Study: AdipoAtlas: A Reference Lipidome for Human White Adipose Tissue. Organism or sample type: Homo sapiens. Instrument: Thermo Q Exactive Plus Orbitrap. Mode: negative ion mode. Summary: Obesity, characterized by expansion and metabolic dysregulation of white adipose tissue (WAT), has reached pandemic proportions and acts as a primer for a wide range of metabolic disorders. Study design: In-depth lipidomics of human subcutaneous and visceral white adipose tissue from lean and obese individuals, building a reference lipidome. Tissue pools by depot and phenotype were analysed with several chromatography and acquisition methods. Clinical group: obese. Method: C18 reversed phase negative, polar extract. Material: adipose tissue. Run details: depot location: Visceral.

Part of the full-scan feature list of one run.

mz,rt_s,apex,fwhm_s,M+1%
462.878,73,1.6e5,10,-
446.906,73,1.2e5,9,-
228.969,73,8.3e4,10,-
157.087,73,2.6e5,14,-
165.068,73,1.6e5,11,-
182.082,73,6.9e4,22,-
262.958,73,4.8e4,10,-
213.113,74,1.2e5,14,-
228.160,74,9.3e4,8,-
365.888,74,5.2e4,17,-
189.113,74,2.1e5,10,10
211.097,74,8.5e4,18,-
181.087,74,8.3e4,12,-
229.144,74,7.4e4,11,-
369.228,74,5.0e4,7,-
424.955,74,4.4e4,10,-
163.040,74,4.0e4,12,-
422.957,75,7.2e4,8,-
252.073,75,6.1e4,10,-
237.113,75,3.7e4,9,-
183.102,75,2.8e5,11,13
168.030,75,7.2e4,14,-
239.129,75,6.3e4,19,-
222.985,75,4.9e4,68,-
269.139,75,3.6e4,15,-
160.976,76,3.7e4,5,-
203.129,76,7.5e4,19,-
197.118,76,5.9e4,13,-
193.050,76,5.9e4,11,-
241.108,76,3.7e4,7,-
159.103,77,4.3e5,23,10
209.039,77,4.2e5,10,8
213.074,77,1.3e5,9,-
209.095,77,9.7e4,11,-
225.113,77,8.8e4,15,-
306.937,77,4.6e4,8,-
255.124,77,4.6e4,16,-
299.132,77,3.8e4,7,-
371.964,77,3.7e4,7,-
206.877,77,3.7e4,10,-
138.020,77,8.6e5,10,7
150.002,77,1.5e5,9,-
227.129,77,1.2e5,15,-
360.828,77,8.6e4,6,-
369.174,77,6.7e4,12,-
358.831,77,6.5e4,6,-
228.009,77,5.6e4,8,-
276.160,77,4.0e4,10,-
379.224,77,3.8e4,6,-
194.987,77,3.6e4,9,-
182.021,78,4.7e4,14,-
174.122,78,4.5e4,11,-
215.129,78,1.0e5,18,-
190.051,78,7.4e4,10,-
362.826,78,5.1e4,5,-
185.118,79,1.5e5,15,14
156.066,79,9.8e4,17,-
174.905,79,5.9e4,8,-
266.176,79,5.2e4,11,-
322.951,79,4.4e4,9,-
243.179,80,2.1e5,10,-
208.977,80,3.8e4,53,-
320.953,81,6.9e4,8,-
165.068,81,5.9e4,6,-
146.938,81,1.0e6,35,3
132.868,81,1.0e6,20,-
223.055,81,4.6e5,10,12
173.118,81,4.0e5,12,-
102.949,81,3.7e5,128,-
310.163,81,8.2e4,9,-
204.068,82,3.2e5,9,7
263.877,82,1.8e5,10,-
141.092,82,7.2e4,15,-
247.137,82,3.7e4,9,-
135.902,82,3.7e4,41,-
265.875,82,9.2e4,8,-
371.901,82,6.2e4,60,-
163.941,82,5.7e4,55,-
302.961,83,4.2e5,9,12
165.979,83,4.1e5,10,9
267.002,83,1.9e5,8,-
310.992,83,1.6e5,8,12
329.233,83,1.1e5,11,-
336.859,83,8.4e4,38,-
301.967,83,7.8e4,9,-
103.920,83,7.1e4,58,-
253.144,83,6.8e4,14,-
472.833,83,6.1e4,40,-
191.932,83,5.4e4,45,-
308.864,83,4.3e4,15,-
287.150,83,3.8e4,18,-
169.087,83,2.8e5,23,12
269.001,83,7.9e4,8,-
159.887,83,5.4e4,15,-
145.942,83,4.7e4,151,-
152.035,84,2.8e5,10,-
334.969,84,3.8e4,12,-
300.963,84,7.0e5,9,-
207.931,84,4.7e5,100,-
227.894,84,2.0e5,49,-
162.026,84,1.4e5,9,-
123.902,84,1.3e5,51,-
205.060,84,1.3e5,9,-
187.134,84,1.3e5,22,-
353.161,84,9.2e4,9,20
148.919,84,4.7e4,163,-
375.843,84,3.9e4,47,-
400.859,84,3.8e4,17,-
237.070,85,2.3e5,11,-
199.134,85,2.0e5,9,-
145.931,85,4.3e4,40,-
217.144,86,6.7e4,13,-
184.916,86,4.7e4,55,-
118.927,87,5.1e4,78,-
171.103,88,3.8e5,22,11
219.862,88,8.7e4,45,-
229.874,88,8.1e4,49,-
249.153,88,4.3e4,10,-
236.929,88,3.7e4,18,-
119.907,89,5.8e4,59,-
125.899,90,5.0e4,38,-
115.076,90,4.1e4,11,-
280.192,90,1.4e5,18,20
241.144,91,7.0e4,30,-
213.873,91,5.4e4,46,-
217.865,92,4.8e5,50,-
117.929,92,2.0e5,84,-
174.926,92,5.7e4,54,-
115.921,92,9.5e5,30,-
173.926,92,4.5e5,77,-
166.051,92,9.5e4,13,-
298.202,92,8.9e4,17,15
136.892,92,3.8e4,40,-
221.842,92,3.7e4,53,-
187.873,93,1.3e5,47,-
117.919,93,3.9e4,55,-
211.088,93,9.8e4,14,-
163.897,94,1.0e5,54,-
114.934,94,9.5e4,75,-
211.134,94,8.7e4,14,-
129.936,95,1.5e5,72,-
163.847,95,5.8e4,43,-
165.894,95,3.7e4,51,-
222.085,95,1.8e5,13,-
289.069,95,1.3e5,13,-
256.955,96,1.7e5,252,-
272.187,96,3.9e4,16,-
152.978,97,6.0e4,112,-
223.902,97,4.0e4,45,-
235.926,97,6.7e5,113,-
225.897,97,5.6e5,53,4
297.107,97,4.0e5,12,19
150.983,97,2.7e5,179,-
393.239,97,6.7e4,23,-
395.005,97,4.5e4,13,-
207.837,98,2.9e5,44,-
288.937,98,5.1e4,22,-
257.093,98,4.0e4,12,-
179.936,98,4.0e4,56,-
424.180,99,1.0e5,21,25
290.197,99,5.3e4,14,-
231.932,100,1.9e5,242,-
213.150,100,4.3e4,27,-
339.074,100,7.4e4,12,-
338.859,100,5.7e4,48,-
146.938,101,8.9e5,38,-
199.899,101,8.3e4,48,-
207.103,102,9.5e4,13,-
233.931,102,4.7e4,94,-
229.144,102,8.2e4,13,-
236.078,102,7.6e4,13,-
194.924,102,6.0e4,189,-
219.845,102,5.1e4,53,-
160.976,103,5.4e4,26,-
197.902,103,2.4e5,51,-
307.856,105,7.4e4,56,-
187.942,105,8.5e4,192,-
196.885,106,5.6e4,115,-
173.118,106,3.5e5,12,10
209.834,106,1.1e5,43,-
134.895,106,1.1e5,63,-
193.087,106,9.4e4,11,-
288.936,106,5.5e4,6,-
239.903,106,5.3e4,56,-
122.894,106,4.9e4,49,-
261.107,106,4.7e4,11,-
295.091,106,4.0e4,13,-
135.031,106,3.8e4,15,-
125.873,107,3.6e5,49,-
144.923,107,1.8e5,83,-
253.144,107,9.0e4,17,-
157.863,107,4.5e4,43,-
443.831,107,4.4e4,52,-
197.808,107,4.2e4,30,-
215.868,107,7.3e5,51,-
205.840,107,3.0e5,44,-
189.871,107,7.8e4,47,-
161.850,107,5.4e4,46,-
127.870,108,2.3e5,51,-
146.923,108,1.0e5,189,-
134.988,108,8.5e4,110,-
177.092,109,4.9e4,13,-
129.867,109,4.0e4,47,-
270.207,109,4.0e4,15,-
365.090,112,3.6e4,26,-
113.926,114,3.9e4,90,-
293.087,115,9.4e4,11,20
288.937,116,5.7e4,22,-
237.113,117,4.1e4,14,-
201.150,118,4.7e4,31,-
214.051,119,4.8e4,13,-
167.837,120,8.0e4,150,-
236.105,121,2.0e5,4,-
148.939,121,4.7e4,51,-
184.098,124,5.7e4,23,-
293.165,124,5.2e4,12,-
293.184,124,6.9e4,5,-
176.962,124,6.3e4,179,-
193.123,126,6.3e4,11,-
211.134,128,9.5e4,17,19
387.286,129,1.1e5,10,26
438.098,129,2.2e5,14,-
430.066,129,9.9e4,13,-
461.088,129,9.5e4,13,28
293.184,129,8.0e4,7,-
422.104,129,5.1e4,13,-
418.041,130,2.8e5,13,16
362.167,130,1.9e5,12,-
393.101,130,1.8e5,12,-
220.146,130,1.4e5,13,-
351.134,130,1.2e5,12,-
491.121,130,1.1e5,13,-
391.074,130,5.2e4,12,-
207.139,130,4.4e4,12,-
640.270,130,4.1e4,11,-
378.153,130,8.8e4,12,-
376.098,130,8.3e4,12,-
209.155,130,8.2e4,14,-
377.137,130,5.9e4,12,-
377.158,130,5.1e4,16,-
409.145,131,4.7e5,13,20
529.075,131,6.1e4,12,-
143.108,131,5.8e4,22,-
587.359,131,5.4e4,8,44
401.103,131,4.5e4,12,-
419.122,131,4.4e4,13,-
413.125,131,4.4e4,13,-
236.105,131,7.6e5,13,15
309.171,131,6.1e5,18,19
221.154,131,5.2e5,12,16
381.150,131,1.7e5,13,26
329.152,131,1.4e5,12,-
497.138,131,9.4e4,12,-
611.317,131,8.2e4,10,40
337.183,131,4.5e4,12,-
353.131,131,4.5e4,12,-
394.104,131,3.9e4,11,-
361.163,132,1.1e6,13,-
429.150,132,3.0e5,12,20
428.069,132,2.9e5,15,21
187.134,132,1.8e5,16,-
420.038,132,1.7e5,13,19
423.134,132,1.7e5,13,20
272.036,132,7.4e4,11,-
609.341,132,5.6e4,9,-
559.108,132,5.5e4,12,-
267.160,132,5.1e4,22,-
383.072,132,4.9e4,12,-
393.072,132,3.7e4,11,-
439.101,132,4.8e4,14,-
331.149,132,3.9e4,12,-
295.179,133,5.1e4,11,-
115.921,135,7.3e5,88,-
288.936,136,6.3e4,6,-
195.139,138,2.4e5,13,13
395.244,139,2.6e5,15,24
307.116,139,8.9e4,11,17
316.874,142,5.9e4,32,-
288.936,143,7.0e4,8,-
146.938,144,8.3e5,77,-
207.918,145,5.9e4,71,-
558.119,147,5.9e4,14,-
538.062,147,5.0e4,13,-
548.091,147,5.0e4,13,-
388.874,147,1.1e5,134,-
227.129,148,8.5e4,14,-
160.976,149,6.2e4,58,-
241.946,149,4.4e4,100,-
215.165,151,5.5e4,13,-
194.082,151,2.4e5,12,-
320.886,151,2.2e5,132,6
310.858,151,5.8e4,59,-
456.861,152,1.0e5,86,-
234.761,152,1.2e5,79,-
427.858,152,3.9e4,93,-
126.881,153,1.4e5,165,-
138.907,154,6.1e4,76,-
322.887,154,5.8e4,164,-
190.928,155,9.9e5,86,-
197.890,155,4.2e4,80,-
128.878,155,9.1e4,109,-
321.218,155,5.1e4,23,26
170.871,156,1.5e5,162,-
249.150,157,6.0e4,17,-
249.978,157,2.3e5,292,6
236.759,157,4.1e4,60,-
232.764,158,1.7e5,61,-
230.766,158,1.5e5,76,-
239.949,158,1.3e5,104,-
439.354,158,7.8e4,11,34
524.849,158,6.1e4,110,-
304.909,158,5.4e4,65,-
229.920,158,4.7e4,96,-
248.887,160,3.7e4,88,-
293.087,161,8.0e4,20,-
313.238,161,5.3e4,23,-
267.196,162,1.9e5,11,-
162.839,163,1.6e5,147,-
311.223,165,1.2e5,29,19
323.186,165,7.0e4,13,-
192.929,166,1.3e5,239,-
160.842,167,1.6e5,139,-
327.994,167,5.9e4,12,-
311.186,168,8.3e4,15,18
286.051,169,1.5e5,11,-
291.103,169,5.1e4,9,-
329.991,169,4.0e4,10,-
325.202,169,6.7e4,14,25
189.931,169,5.3e4,165,-
503.201,170,3.7e4,19,-
157.123,171,7.5e4,14,-
365.140,171,3.8e4,18,-
298.156,171,6.8e4,18,-
469.110,172,5.2e4,13,-
333.135,173,4.7e5,13,-
297.153,173,3.6e5,18,-
204.957,173,3.7e4,298,-
401.123,173,1.0e5,15,18
463.093,173,4.1e4,13,-
323.106,174,7.0e4,13,-
187.861,174,4.2e4,86,-
334.139,174,6.5e4,10,-
395.106,174,5.3e4,13,-
350.125,175,1.1e5,15,16
437.254,177,2.7e5,13,27
265.157,177,3.8e4,26,-
164.836,180,5.6e4,114,-
239.165,182,4.1e4,21,-
206.973,183,1.0e6,2,-
171.139,184,1.7e5,20,-
293.139,184,8.0e4,13,20
277.181,191,2.0e5,12,19
322.166,191,7.3e4,12,29
260.916,192,4.6e4,151,-
239.067,192,1.6e5,11,-
206.973,194,9.5e5,2,-
462.879,194,6.7e4,241,-
288.937,194,8.0e4,51,-
328.904,202,7.8e4,322,-
339.218,202,4.0e4,14,-
592.837,202,4.0e4,83,-
501.100,203,5.7e4,15,32
293.212,206,7.8e4,16,-
176.979,207,4.3e4,253,-
277.144,209,6.8e4,11,-
266.140,209,3.6e4,20,-
233.155,211,1.1e6,15,17
295.228,211,9.1e4,14,19
195.139,213,5.9e4,18,-
247.170,213,5.3e4,11,-
243.196,215,4.2e4,13,-
303.154,215,9.6e4,11,22
213.150,216,4.9e4,12,-
379.156,217,1.6e5,15,24
300.067,217,7.8e4,10,-
447.143,217,4.9e4,16,-
479.265,217,4.8e4,13,30
393.249,219,6.7e4,9,-
206.973,219,9.7e5,2,-
279.163,219,4.1e4,12,-
221.155,220,4.2e4,8,-
377.161,220,1.3e5,12,-
309.174,222,1.0e6,13,14
206.973,222,9.7e5,5,-
271.228,222,5.7e4,21,-
291.160,222,5.4e4,12,-
169.833,222,6.6e4,151,-
445.149,222,3.8e4,10,-
315.254,223,1.4e5,12,19
415.318,224,4.8e4,11,-
325.202,224,4.1e5,12,21
299.919,227,4.6e4,248,-
481.365,231,3.7e4,9,39
206.973,233,9.5e5,5,-
168.836,236,4.8e4,183,-
288.937,237,9.7e4,48,-
356.924,237,4.2e4,53,-
206.973,238,9.5e5,2,-
172.830,239,4.0e4,189,-
206.973,242,9.2e5,7,-
